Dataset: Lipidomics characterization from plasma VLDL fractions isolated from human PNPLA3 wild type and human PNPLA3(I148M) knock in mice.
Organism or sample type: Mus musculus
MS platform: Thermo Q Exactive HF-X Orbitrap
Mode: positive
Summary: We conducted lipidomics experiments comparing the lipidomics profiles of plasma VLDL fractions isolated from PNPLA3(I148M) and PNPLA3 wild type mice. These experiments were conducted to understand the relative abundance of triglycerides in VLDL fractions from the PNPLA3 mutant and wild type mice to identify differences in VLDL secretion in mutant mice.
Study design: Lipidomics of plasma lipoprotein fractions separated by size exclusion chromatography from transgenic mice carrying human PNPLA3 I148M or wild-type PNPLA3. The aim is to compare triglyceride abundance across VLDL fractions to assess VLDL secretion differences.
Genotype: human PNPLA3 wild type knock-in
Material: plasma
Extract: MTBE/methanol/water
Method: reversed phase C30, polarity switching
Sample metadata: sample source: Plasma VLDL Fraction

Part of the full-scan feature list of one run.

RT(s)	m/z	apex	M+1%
72	309.167	3.6e5	-
72	310.222	3.5e5	-
72	216.196	3.1e5	-
72	280.212	3.0e5	-
72	243.156	3.0e5	-
72	267.157	3.0e5	-
72	225.149	2.4e5	-
72	266.173	2.3e5	-
72	266.196	2.1e5	-
72	281.173	2.0e5	-
72	221.175	1.8e5	-
72	350.181	1.8e5	-
72	318.191	1.7e5	-
72	302.196	1.6e5	-
72	260.201	1.5e5	-
72	258.170	1.5e5	-
72	260.186	1.4e5	-
72	293.172	1.4e5	-
72	256.154	1.4e5	-
72	307.151	1.4e5	-
72	238.201	1.3e5	-
72	323.146	1.3e5	-
72	263.162	1.2e5	-
72	288.217	1.2e5	-
72	268.212	1.2e5	-
72	211.169	1.2e5	-
72	301.198	1.2e5	-
72	351.178	1.2e5	-
72	324.238	1.2e5	-
72	237.148	1.2e5	-
72	288.196	1.1e5	-
72	575.231	1.1e5	-
72	273.109	1.1e5	-
72	363.285	1.0e5	-
73	264.180	5.2e5	-
73	293.196	3.0e5	-
73	251.164	2.5e5	-
73	257.172	2.4e5	-
73	321.166	2.2e5	-
73	285.167	2.1e5	-
